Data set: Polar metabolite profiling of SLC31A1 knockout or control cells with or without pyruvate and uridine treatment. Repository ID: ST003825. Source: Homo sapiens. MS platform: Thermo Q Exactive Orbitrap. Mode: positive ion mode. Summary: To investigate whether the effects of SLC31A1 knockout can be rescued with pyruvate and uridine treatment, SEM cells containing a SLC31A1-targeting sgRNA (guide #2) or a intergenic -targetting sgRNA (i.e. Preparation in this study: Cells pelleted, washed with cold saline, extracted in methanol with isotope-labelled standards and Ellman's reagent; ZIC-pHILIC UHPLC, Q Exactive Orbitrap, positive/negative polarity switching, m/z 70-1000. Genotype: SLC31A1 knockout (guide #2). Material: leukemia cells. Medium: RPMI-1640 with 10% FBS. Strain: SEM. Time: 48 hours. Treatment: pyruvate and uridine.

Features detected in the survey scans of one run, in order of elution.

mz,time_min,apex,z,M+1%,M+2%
157.071,6.18,6.3e4,-,-,-
155.075,6.18,5.8e4,-,-,-
451.935,6.18,4.3e4,-,-,-
237.196,6.18,3.3e4,-,-,-
109.063,6.20,2.2e5,-,-,-
120.062,6.20,1.1e5,-,-,-
103.052,6.20,7.0e4,-,-,-
345.086,6.20,6.5e4,-,-,-
102.028,6.23,5.5e4,-,-,-
163.133,6.23,4.4e4,-,-,-
120.031,6.23,4.2e4,-,-,-
187.180,6.25,3.8e4,-,-,-
222.093,6.28,3.8e4,-,-,-
286.139,6.30,2.5e5,-,-,-
247.092,6.30,2.4e5,-,-,-
161.092,6.30,1.7e5,-,-,-
364.988,6.30,1.4e5,1,17,-
277.102,6.30,9.2e4,-,-,-
234.133,6.30,4.8e4,-,-,-
127.087,6.30,4.4e4,-,-,-
232.154,6.30,3.7e4,-,-,-
102.058,6.33,9.9e4,-,-,-
197.056,6.33,4.6e4,-,-,-
187.096,6.33,4.6e4,-,-,-
147.076,6.33,4.4e4,-,-,-
120.071,6.33,4.3e4,-,-,-
350.001,6.33,4.0e4,-,-,-
305.133,6.33,3.4e4,-,-,-
182.067,6.35,1.3e5,-,-,-
215.074,6.35,7.9e4,-,-,-
194.129,6.38,1.4e5,-,-,-
89.997,6.40,1.1e5,-,-,-
813.970,6.40,6.0e4,-,-,-
262.176,6.40,4.1e4,-,-,-
90.091,6.45,2.0e5,-,-,-
118.123,6.45,1.9e5,-,-,-
282.119,6.45,4.2e4,-,-,-
178.123,6.48,2.2e5,1,12,-
162.112,6.48,7.6e4,-,-,-
146.045,6.50,9.3e4,-,-,-
236.149,6.50,4.1e4,-,-,-
193.143,6.50,3.3e4,-,-,-
204.134,6.52,5.1e4,-,-,-
367.004,6.52,3.8e4,-,-,-
108.044,6.52,3.3e4,-,-,-
403.003,6.52,3.2e4,-,-,-
351.009,6.55,2.7e5,1,17,11
152.057,6.55,1.7e5,-,-,-
188.128,6.55,1.5e5,-,-,-
247.129,6.55,8.8e4,-,-,-
175.110,6.55,3.6e4,-,-,-
201.051,6.55,3.2e4,-,-,-
180.050,6.55,3.1e4,-,-,-
168.011,6.57,2.1e5,-,-,-
286.104,6.57,4.8e4,-,-,-
212.102,6.60,2.4e5,-,-,-
380.089,6.60,1.9e5,-,-,-
459.974,6.60,1.2e5,-,-,-
602.000,6.60,6.6e4,-,-,-
90.547,6.60,4.7e4,-,-,-
166.107,6.60,3.6e4,-,-,-
203.082,6.60,3.3e4,-,-,-
311.178,6.60,2.9e4,-,-,-
150.076,6.62,6.2e4,-,-,-
173.165,6.62,4.7e4,-,-,-
161.165,6.65,2.1e5,-,-,-
120.060,6.65,1.1e5,-,-,-
493.119,6.65,4.1e4,-,-,-
237.169,6.65,3.6e4,-,-,-
270.103,6.65,3.0e4,-,-,-
202.119,6.67,3.6e5,-,-,-
136.022,6.67,6.5e4,-,-,-
182.045,6.67,6.3e4,-,-,-
460.976,6.67,4.3e4,-,-,-
208.154,6.67,3.3e4,-,-,-
148.097,6.70,1.3e5,-,-,-
146.062,6.70,1.1e5,-,-,-
501.001,6.70,9.9e4,-,-,-
145.065,6.70,4.8e4,-,-,-
516.037,6.72,3.6e5,1,23,11
561.071,6.72,6.6e4,-,-,-
557.990,6.72,6.5e4,-,-,-
319.093,6.72,6.1e4,-,-,-
115.123,6.72,5.2e4,-,-,-
185.100,6.72,4.0e4,-,-,-
516.979,6.72,3.7e4,-,-,-
250.987,6.72,3.0e4,-,-,-
128.051,6.75,7.0e4,-,-,-
436.930,6.75,4.9e4,-,-,-
180.032,6.75,3.6e4,-,-,-
818.924,6.75,3.1e4,-,-,-
434.933,6.77,2.8e5,-,-,-
130.086,6.77,1.5e5,-,-,-
157.133,6.77,9.2e4,-,-,-
397.143,6.77,7.6e4,-,-,-
384.084,6.77,4.5e4,-,-,-
116.107,6.77,3.6e4,-,-,-
217.154,6.77,3.2e4,-,-,-
158.165,6.77,3.2e4,-,-,-
285.107,6.77,2.9e4,-,-,-
247.109,6.80,4.3e5,1,13,-
166.097,6.80,3.0e5,-,-,-
263.069,6.80,1.4e5,-,-,-
257.113,6.80,7.4e4,-,-,-
912.004,6.80,7.1e4,-,-,-
830.900,6.80,6.3e4,-,-,-
285.051,6.80,5.9e4,-,-,-
933.975,6.80,4.2e4,-,-,-
198.043,6.80,3.9e4,-,-,-
229.099,6.80,3.8e4,-,-,-
149.060,6.80,3.7e4,-,-,-
315.174,6.80,3.5e4,-,-,-
103.039,6.82,3.3e5,-,-,-
85.028,6.82,1.4e5,-,-,-
513.085,6.82,1.3e5,-,-,-
246.113,6.82,1.3e5,-,-,-
349.140,6.82,9.2e4,-,-,-
222.093,6.82,7.7e4,-,-,-
546.006,6.82,6.8e4,-,-,-
455.031,6.82,5.8e4,-,-,-
238.092,6.82,3.6e4,-,-,-
836.906,6.85,4.0e5,1,35,23
129.102,6.85,3.7e5,-,-,-
120.069,6.85,2.0e5,-,-,-
224.039,6.85,1.3e5,-,-,-
852.881,6.85,1.3e5,1,30,-
234.077,6.85,6.4e4,-,-,-
132.095,6.85,6.2e4,-,-,-
279.092,6.85,3.6e4,-,-,-
206.077,6.87,3.1e5,-,-,-
181.028,6.87,2.2e5,-,-,-
183.061,6.87,1.2e5,-,-,-
167.048,6.87,1.1e5,-,-,-
440.941,6.87,1.0e5,-,-,-
120.101,6.87,1.0e5,-,-,-
162.009,6.87,7.9e4,-,-,-
177.088,6.87,5.8e4,-,-,-
140.002,6.87,5.5e4,-,-,-
630.044,6.87,4.9e4,-,-,-
88.112,6.90,3.2e5,-,-,-
295.052,6.90,1.5e5,-,-,-
413.140,6.90,1.2e5,-,-,-
461.357,6.90,1.1e5,-,-,-
222.055,6.90,1.0e5,-,-,-
224.088,6.90,7.2e4,-,-,-
358.163,6.90,7.2e4,-,-,-
444.378,6.90,6.4e4,-,-,-
168.077,6.90,5.8e4,-,-,-
261.087,6.92,2.5e5,-,-,-
244.079,6.92,1.9e5,-,-,-
297.158,6.92,1.6e5,-,-,-
276.107,6.92,1.3e5,-,-,-
359.227,6.92,1.0e5,-,-,-
412.143,6.92,8.8e4,-,-,-
504.070,6.92,8.0e4,-,-,-
124.024,6.92,7.8e4,-,-,-
176.139,6.92,7.7e4,-,-,-
479.186,6.92,7.6e4,-,-,-
303.118,6.92,6.7e4,-,-,-
441.160,6.92,6.3e4,-,-,-
601.333,6.92,5.2e4,-,-,-
574.127,6.92,4.5e4,-,-,-
436.141,6.95,3.0e5,-,-,-
248.093,6.95,2.6e5,-,-,-
195.076,6.95,2.4e5,-,-,-
377.117,6.95,2.0e5,-,-,-
359.107,6.95,2.0e5,-,-,-
259.092,6.95,1.9e5,-,-,-
317.085,6.95,1.8e5,-,-,-
271.092,6.95,1.6e5,-,-,-
164.092,6.95,1.2e5,-,-,-
121.063,6.95,1.1e5,-,-,-
272.088,6.95,9.7e4,-,-,-
298.052,6.95,9.2e4,-,-,-
121.076,6.95,9.0e4,-,-,-
279.058,6.95,8.3e4,-,-,-
310.112,6.95,7.8e4,-,-,-
204.044,6.95,7.7e4,-,-,-
216.098,6.95,7.2e4,-,-,-
253.082,6.95,7.0e4,-,-,-
459.070,6.95,5.7e4,-,-,-
192.050,6.97,3.1e5,-,-,-
325.063,6.97,2.8e5,-,-,-
188.092,6.97,2.8e5,-,-,-
174.076,6.97,2.6e5,-,-,-
386.118,6.97,2.4e5,-,-,-
297.068,6.97,2.1e5,-,-,-
454.054,6.97,2.0e5,-,-,-
229.118,6.97,2.0e5,-,-,-
258.108,6.97,1.7e5,-,-,-
289.102,6.97,1.7e5,-,-,-
653.101,6.97,1.6e5,-,-,-
205.082,6.97,1.5e5,-,-,-
385.086,6.97,1.5e5,-,-,-
304.102,6.97,1.4e5,-,-,-
331.112,6.97,1.4e5,-,-,-
366.073,6.97,1.4e5,-,-,-
315.070,6.97,1.2e5,-,-,-
194.048,6.97,1.2e5,-,-,-
277.055,6.97,1.2e5,-,-,-
